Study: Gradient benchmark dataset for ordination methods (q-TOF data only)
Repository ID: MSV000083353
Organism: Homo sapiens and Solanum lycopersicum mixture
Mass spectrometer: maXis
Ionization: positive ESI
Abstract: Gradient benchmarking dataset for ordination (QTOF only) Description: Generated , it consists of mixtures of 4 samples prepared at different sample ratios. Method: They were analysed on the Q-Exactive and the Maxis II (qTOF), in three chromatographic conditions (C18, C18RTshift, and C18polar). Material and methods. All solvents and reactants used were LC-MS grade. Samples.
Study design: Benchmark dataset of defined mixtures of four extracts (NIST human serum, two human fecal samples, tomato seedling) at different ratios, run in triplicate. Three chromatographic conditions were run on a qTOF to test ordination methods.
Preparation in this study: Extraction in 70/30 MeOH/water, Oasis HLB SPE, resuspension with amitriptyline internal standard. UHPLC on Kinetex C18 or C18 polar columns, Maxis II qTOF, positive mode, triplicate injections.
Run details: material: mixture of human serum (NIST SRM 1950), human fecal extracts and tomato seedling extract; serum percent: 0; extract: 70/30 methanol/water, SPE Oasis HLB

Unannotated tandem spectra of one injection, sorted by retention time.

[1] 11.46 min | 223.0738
114.9494 18
132.9585 72
137.9634 26
155.9793 41
164.9439 38
167.0369 18
169.0321 20
177.9561 26
178.9603 23
187.9645 23
191.0033 53
192.0005 20
207.0326 100
209.0136 55
210.0133 34
214.9822 25

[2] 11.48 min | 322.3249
86.0947 100
93.0719 16
112.0756 23
121.1019 22
123.0449 15
138.0912 32
140.1050 35
237.2164 17

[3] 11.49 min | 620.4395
125.9923 2
287.9480 3
289.9450 5
290.9299 4
291.9406 3
292.9235 3
311.9514 3
331.9548 9
333.9493 2
349.9662 3
351.9613 8
352.9451 3
353.9573 5
373.9659 4
393.9702 17
395.9662 4
411.9860 2
413.9777 11
415.9733 12
455.9890 17
457.9877 5
475.9953 20
477.9908 36
478.9864 3
540.0060 100
541.0101 9
558.0178 32
559.0215 3

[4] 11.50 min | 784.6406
109.1060 2
121.1024 2
125.0000 2
175.1447 3
184.0725 83
185.0762 9
195.1422 3
201.1639 2
215.1798 4
243.2107 3
247.1708 3
261.1799 2
273.1842 2
275.2004 2
311.2720 3
321.2660 2
322.2559 2
331.2144 2
339.2710 7
355.2704 2
357.2792 100
358.2829 23
359.2888 4
375.2844 5
713.5546 2
714.5516 2
750.5785 4
781.5016 2

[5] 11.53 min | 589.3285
105.0685 3
214.1454 4
229.1295 3
239.1807 3
259.1207 3
273.1584 4
288.1466 7
289.1594 7
299.1378 14
300.1381 5
301.1557 100
302.1590 16
357.2776 3
558.0344 4

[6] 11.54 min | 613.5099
95.0852 54
105.0657 26
107.0856 25
109.1016 25
119.0804 28
121.0970 39
135.1168 57
145.0986 45
147.1173 59
149.0981 31
149.1329 41
159.1144 33
161.1334 66
173.1312 26
175.1522 46
189.1645 30
201.1571 42
232.2120 28
259.2097 61
261.2198 83
263.2402 49
287.2313 32
317.2461 34
329.2811 36
335.2608 100
337.2708 57
539.4389 38
595.4751 75

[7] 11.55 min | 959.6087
261.2244 8
347.0923 5
365.1035 11
511.3044 6
519.2841 10
681.3426 100
682.3502 39
683.3566 13
788.5905 5
789.5703 11
790.5630 8
797.5038 8
798.5273 5
799.5096 6

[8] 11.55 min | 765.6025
147.1145 2
149.1317 4
163.1492 2
175.1446 3
184.0747 7
189.1695 2
193.1194 3
203.1776 2
215.1782 3
221.1520 6
229.1615 2
247.1675 5
261.1902 3
263.2022 2
275.2052 3
313.2188 2
319.2414 2
321.2538 3
337.2532 11
338.2559 2
339.2674 7
355.2640 41
356.2636 8
357.2788 100
358.2841 17
359.2876 3
373.2737 13
374.2736 4

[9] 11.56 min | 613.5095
95.0844 37
107.0844 24
109.1015 42
119.0843 24
121.1011 35
123.1163 25
131.0848 20
133.1006 29
135.1169 42
145.1024 22
147.1164 32
149.1324 31
159.1175 44
161.1318 38
163.1476 19
173.1323 39
175.1503 27
187.1469 19
201.1636 23
259.2059 37
261.2209 62
333.2424 26
335.2576 100
336.2606 36
337.2741 44
521.4382 22
595.4742 47
596.4785 19

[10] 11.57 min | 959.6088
335.2567 6
519.2927 7
681.3447 100
682.3499 26
683.3480 9
797.5197 17
798.5279 5

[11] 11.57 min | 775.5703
95.0851 6
107.0848 10
109.1001 7
119.0844 6
121.1001 8
131.0831 6
133.0985 6
135.1162 9
145.1000 9
147.1159 7
149.1322 6
159.1131 6
173.1304 9
243.2069 6
259.2048 12
261.2221 36
301.2173 8
335.2585 100
336.2623 28
337.2728 9
345.2444 6
369.2464 7
370.2447 6
387.2552 6
405.2609 8
595.4738 8
613.4847 18
614.4864 8

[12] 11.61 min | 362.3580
81.0292 25
93.0707 54
95.0856 60
97.1018 22
98.0602 58
107.0853 23
109.0991 52
119.0853 26
121.1032 27
123.0798 100
124.0750 25
128.1082 32
135.0792 37
135.1182 28
137.1343 23
149.0936 34
151.1103 40
154.1206 42
168.1396 77
179.1383 25
182.1541 31
194.1482 26
224.1961 27
278.2467 33
289.2542 58
306.2804 32
307.2298 34
307.2845 33

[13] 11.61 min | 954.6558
95.0859 4
97.0310 4
109.0996 4
121.1020 5
131.0838 3
135.1190 4
145.0522 4
147.1156 3
149.1308 7
159.1173 4
163.0601 5
163.1506 4
173.1327 4
241.1977 5
259.2095 12
261.2223 29
262.2300 7
279.2274 3
333.2450 9
335.2581 100
336.2634 25
337.2704 15
595.4743 15
596.4708 5
613.4795 12
614.4562 4
614.4955 4
681.3456 16

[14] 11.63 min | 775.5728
95.0831 11
105.0670 7
107.0856 6
119.0844 7
121.0991 14
141.0690 9
145.0986 11
147.1146 12
149.1308 10
159.1194 7
161.1258 7
163.1468 9
184.0638 8
199.1497 8
215.1425 6
217.1621 6
235.1676 7
243.2103 9
259.2054 16
261.2219 28
301.2159 8
335.2599 100
336.2642 25
345.2475 6
369.2410 12
595.4625 6
613.4916 21
614.4958 11

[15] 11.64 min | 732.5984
135.1124 13
149.1289 7
163.1140 7
175.1461 8
184.0731 38
187.1413 6
201.1652 31
203.1900 8
215.1834 11
217.1620 6
221.1525 8
229.1536 6
231.1772 7
247.1685 21
261.1920 8
262.2500 7
275.2025 18
298.2695 9
318.2005 9
321.2545 11
337.2497 9
339.2689 19
340.2620 6
357.2791 100
358.2836 23
359.2957 8
414.3011 61
415.2993 21

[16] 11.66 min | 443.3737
105.0721 6
109.0961 5
110.1062 5
119.0880 5
133.0991 8
137.0950 11
149.0932 6
164.0845 7
165.0914 100
166.0906 18
173.0934 7
175.1460 5
177.0891 6
187.1481 6
191.1080 9
205.1025 5
205.1161 7
217.1885 5
228.1837 5

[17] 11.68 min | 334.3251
81.0652 24
95.0866 38
98.0600 100
109.1013 20
110.0965 44
124.0749 29
124.1162 19
136.0778 24
137.0896 31
150.0938 25
152.1036 33
165.1171 23
166.1237 29
218.8695 24
219.8779 19
236.8812 27
263.2336 31
306.3200 63

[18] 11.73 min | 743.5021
126.0131 24
135.1149 28
147.1178 30
149.1347 27
164.9209 29
184.0748 64
215.1803 31
220.1055 26
277.1801 26
308.2802 32
399.1907 26
491.2589 100
492.2642 34
493.2821 79
494.2836 34
564.5347 25

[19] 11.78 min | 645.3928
96.0871 4
111.0483 3
120.0741 3
189.0878 3
258.0261 4
264.2632 4
282.2804 100
283.2824 18
286.0258 22
287.0268 6
288.0236 9
318.0538 16
320.0544 4
346.0876 11
355.2576 3
364.0988 10
366.0920 7
407.1214 5
408.1452 3
643.4704 3

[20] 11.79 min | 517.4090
265.1753 100

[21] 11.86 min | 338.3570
93.0561 9
100.0763 10
109.0990 7
116.1177 5
121.1005 7
135.1145 6
147.0688 5
236.8826 9
264.2729 7
282.2782 100
283.2835 18

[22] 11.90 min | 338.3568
86.0587 18
93.0696 52
95.0842 55
97.0647 34
97.1004 62
100.0755 49
107.0848 81
109.1006 70
111.0793 55
111.1154 38
114.0908 60
121.1004 64
123.1167 26
125.0960 44
128.1064 29
135.1167 100
139.1113 47
142.1212 29
149.1325 59
177.1639 23
184.1708 19
191.1780 17
198.1859 19
205.1943 19
219.2107 17
296.3321 44
303.3026 32
321.3138 26

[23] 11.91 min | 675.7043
109.0996 3
111.1169 5
114.0897 5
121.0986 4
128.1068 5
135.1163 5
137.1345 3
139.1101 4
142.1223 5
149.1324 5
163.1465 6
170.1543 4
177.1651 3
184.0752 6
184.1697 5
191.1801 3
198.1842 6
212.2003 5
226.2174 3
240.2385 3
254.2479 3
268.2652 4
303.3057 22
304.3075 5
321.3144 26
322.3200 6
338.3414 100
339.3455 20

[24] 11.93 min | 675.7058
97.1012 4
109.1003 5
114.0915 5
121.1022 7
125.1317 7
135.1153 7
139.1110 6
142.1215 6
149.1336 10
153.1293 5
156.1401 4
163.1496 7
170.1552 4
181.1586 4
184.0744 7
184.1640 4
212.1997 4
226.2157 4
240.2289 6
254.2511 5
268.2598 4
282.2787 4
303.3046 22
304.3109 7
321.3149 24
322.3223 7
338.3416 100
339.3460 20

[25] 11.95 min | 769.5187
93.0708 3
95.0852 2
127.0418 4
135.1148 2
145.0505 2
161.1349 4
184.0731 9
185.0418 5
201.0768 3
203.0520 3
243.0922 4
255.2096 8
307.2282 10
335.2585 3
357.2768 3
491.1746 3
491.2632 100
492.2645 20
493.2693 6
497.3155 2
519.2934 48
520.2948 15
521.3022 5
607.4362 4
665.5508 2
712.5882 12
713.5884 4
754.5940 4

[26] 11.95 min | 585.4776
95.0849 45
107.0850 44
109.1010 60
121.1005 57
131.0850 45
133.0996 54
135.1169 57
145.1003 71
147.1170 100
149.1332 63
159.1178 63
161.1323 66
171.1173 54
173.1326 64
187.1484 61
189.1627 51
201.1638 51
203.1792 42
213.1617 55
215.1801 67
233.1921 51
259.2052 48
261.2220 54
307.2290 87
335.2570 93
493.4031 42
558.0217 47
567.4454 64

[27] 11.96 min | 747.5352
95.0819 11
105.0699 10
119.0823 11
121.0977 9
123.1146 13
133.0977 11
135.1139 18
145.1013 14
147.1184 11
159.1152 8
173.1308 9
215.1787 23
231.1728 19
233.1906 11
257.1909 10
259.2019 12
261.2228 22
303.2300 9
307.2260 100
308.2333 21
309.2378 8
313.2701 8
333.2426 9
335.2576 50
336.2671 8
567.4509 11
585.4554 21
586.4536 11

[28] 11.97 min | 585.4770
95.0844 63
107.0848 51
109.1001 83
119.0848 55
121.1010 80
133.1003 91
135.1157 79
145.1012 58
147.1159 92
149.1322 71
159.1175 85
161.1309 65
171.1172 44
173.1322 83
175.1485 50
187.1479 68
189.1634 47
201.1632 43
213.1618 42
215.1795 68
233.1911 54
259.2061 48
261.2221 63
307.2266 86
335.2589 100
493.4058 55
511.4172 44
567.4414 91

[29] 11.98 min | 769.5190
121.0998 3
185.0434 3
243.0858 2
307.2266 8
308.2314 3
335.2592 4
469.2807 4
491.2626 100
492.2656 27
493.2727 5
519.2925 41
520.2978 14
712.5889 5

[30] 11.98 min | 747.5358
95.0854 7
105.0686 7
107.0856 10
121.1003 15
131.0847 8
133.1002 11
135.1168 23
145.1003 14
147.1156 17
149.1332 15
159.1182 9
161.1335 12
171.1169 8
173.1329 14
185.1318 7
187.1485 8
215.1802 21
231.1735 8
233.1904 15
259.2101 12
261.2208 26
307.2263 100
308.2312 24
335.2582 58
336.2642 19
567.4420 8
585.4514 32
586.4561 10

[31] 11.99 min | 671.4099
286.0275 16
287.0317 2
288.0239 5
308.2953 100
309.2991 17
310.3019 3
318.0524 13
319.0577 3
320.0501 3
346.0841 7
348.0829 1
364.0954 8
365.1021 2
366.0935 2
390.1139 1
407.1370 2
669.4725 2

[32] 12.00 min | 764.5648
93.0685 6
95.0852 6
107.0864 9
109.0993 10
121.1009 12
133.1008 8
135.1166 19
147.1154 7
149.1320 9
159.1188 10
161.1331 10
173.1307 10
184.0735 14
205.1926 6
215.1780 25
231.1767 10
233.1900 21
261.2206 21
307.2272 85
308.2320 17
335.2603 100
336.2623 20
337.2684 7
491.2642 17
519.2974 8
567.4457 17
568.4612 6
585.4546 7

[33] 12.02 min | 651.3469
199.1508 4
337.2569 3
459.2148 6
460.2204 5
473.2299 7
474.2331 4
480.4720 10
481.4812 3
486.2450 4
503.2338 3
514.2350 5
515.2416 4
543.2913 4
545.2556 6
546.2477 4
547.2505 4
549.2955 4
559.2697 100
560.2725 35
561.2726 8
573.2565 3
577.2866 7
587.2668 26
588.2626 9
619.2916 62
620.2957 31
621.2974 4
649.4820 6

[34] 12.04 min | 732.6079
135.1153 7
147.1149 4
158.0820 9
161.1316 7
175.1482 4
184.0741 6
201.1634 6
211.1490 9
213.1623 4
215.1805 16
225.1651 6
229.1564 9
229.1940 5
231.1734 7
239.1821 6
243.2113 5
252.1595 9
264.1590 4
278.1747 4
297.2240 5
304.1898 7
321.2586 14
332.2201 6
339.2690 43
340.2726 9
414.3011 100
415.3033 31
416.3068 4

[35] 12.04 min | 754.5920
184.0728 100
257.1862 5
300.8082 5
306.2794 5
313.2734 14
327.2348 5
342.2807 11
343.2892 8
344.2920 7
454.2975 11
625.4445 11
626.4438 8
679.5158 5
688.3019 11
736.5433 5

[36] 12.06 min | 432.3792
119.0842 1
135.0800 8
137.0588 3
137.1319 1
147.0767 1
149.0984 1
150.0661 2
151.0753 28
152.0792 9
163.0774 3
163.1097 3
164.0848 21
165.0910 4
173.0946 3
175.0764 4
176.0823 3
177.0911 7
189.0915 17
190.0937 2
191.1064 100
192.1071 8
203.1054 5
204.1083 2
205.1225 5
217.1205 2
218.1308 2
295.3045 3
399.3193 2

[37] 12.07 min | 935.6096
107.0492 13
116.0459 16
347.0981 17
491.2638 15
657.3064 23
657.3454 25
681.3450 37
682.3379 12
769.4743 100
770.4793 49

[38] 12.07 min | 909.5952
237.1606 14
305.9902 15
491.2746 26
653.3181 44
654.3159 27
747.4957 15
769.4780 100
770.4928 38

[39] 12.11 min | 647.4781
205.1207 15
239.2351 12
314.2792 13
335.1845 100
336.1885 31
371.2397 12
391.2090 78
392.2141 12
645.4187 16
645.4912 24

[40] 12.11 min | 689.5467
81.0701 40
109.1059 30
139.1108 37
189.1614 54
294.2381 44
313.2694 53
337.2756 29
575.4243 29
575.5063 100
576.5198 51
687.5086 43

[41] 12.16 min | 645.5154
129.0670 35
133.1025 36
147.1122 42
275.2054 45
643.4527 100

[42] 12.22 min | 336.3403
83.0418 32
95.0826 100
107.0854 41
109.0999 32
111.0829 38
111.1170 69
114.0939 70
121.0978 84
125.0948 35
126.0922 32
135.1133 85
149.1291 47
153.1297 51
163.1517 34
177.1671 35
189.0105 34
219.2116 32
257.2601 35
303.3026 47
321.3175 30

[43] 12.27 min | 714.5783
107.0824 3
121.1000 3
133.0991 2
147.1154 3
165.0914 2
233.2282 8
234.2226 3
245.2257 5
250.2521 10
251.2567 2
262.2532 100
263.2577 21
264.2639 6
272.2552 6
280.2287 2
280.2655 10
291.1965 2
306.2758 2
414.3003 2
504.4815 5
516.4742 13
517.4815 4
518.5044 4
534.4906 7
535.4948 2
696.5326 2
697.5355 3
712.5483 2

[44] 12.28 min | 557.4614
109.0919 25
149.1317 29
157.1078 32
165.0937 100
267.2077 25

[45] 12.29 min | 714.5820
119.0866 1
121.1021 1
135.1143 1
233.2278 4
245.2263 3
246.2290 2
250.2540 10
251.2584 1
254.2490 2
262.2531 100
263.2570 18
264.2632 2
272.2594 4
273.2634 1
280.2623 13
281.2650 1
504.4767 3
505.4844 1
516.4781 12
517.4802 5
518.4913 4
519.4984 1
534.4885 7
535.4921 3
696.5360 2
697.5491 1

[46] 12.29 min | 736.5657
87.0471 17
113.0196 16
143.0742 17
184.0704 100
185.0775 17
203.0513 18
272.2374 22
273.1850 18
282.2775 26
300.2839 20
304.2724 34
321.2209 20
342.2764 18
482.3197 42
525.8474 18
554.5060 61
555.5081 19
556.4714 38
556.5157 26
572.5339 22
627.4811 34

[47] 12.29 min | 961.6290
109.1026 11
335.2430 14
338.2899 12
520.2970 13
521.2980 16
616.4797 11
681.3401 75
682.3595 22
682.4168 12
683.3698 100
684.3645 20
685.3820 11
734.5312 29
735.5314 19
736.5346 20
737.5372 18
799.5348 15
800.5323 19
801.5507 15

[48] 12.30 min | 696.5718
93.0728 3
111.1171 3
119.0858 3
125.0980 2
163.1481 2
250.2543 7
253.1987 2
262.2537 100
263.2572 23
264.2683 2
272.2569 7
280.2640 7
283.2537 2
298.2805 3
308.2975 2
321.2417 2
326.3076 4
516.4815 9
517.4833 8
518.4454 2
518.4924 6
519.5085 2
524.5040 6
535.4967 3
552.5354 11
553.5383 7
621.9922 3
622.0266 4

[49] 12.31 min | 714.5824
107.0852 1
121.1005 2
133.1013 1
135.1162 1
233.2269 5
245.2280 4
250.2533 11
251.2559 2
254.2473 2
262.2530 100
263.2558 19
264.2639 2
272.2586 5
280.2633 13
281.2673 2
504.4778 3
516.4776 13
517.4789 6
518.4905 4
519.4918 1
534.4887 9
535.4919 3
696.5413 2
697.5417 1

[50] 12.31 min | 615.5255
95.0827 24
109.0999 48
121.1000 24
123.1167 28
131.0852 20
133.1008 35
135.1160 43
145.0969 20
149.1325 37
161.1314 35
163.1483 37
171.1157 21
173.1316 22
175.1499 26
187.1496 26
201.1627 28
205.1949 25
243.2058 32
259.2045 39
261.2208 52
263.2383 21
335.2560 71
336.2610 20
337.2736 100
338.2763 21
523.4576 27
597.4806 83
598.4957 26

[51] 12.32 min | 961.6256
97.0280 8
335.2556 14
337.2732 8
338.2740 9
347.0934 9
519.2939 8
521.2992 10
681.3422 100
682.3496 32
683.3597 99
684.3658 32
736.5294 42
737.5329 8
799.5350 23
800.5490 11
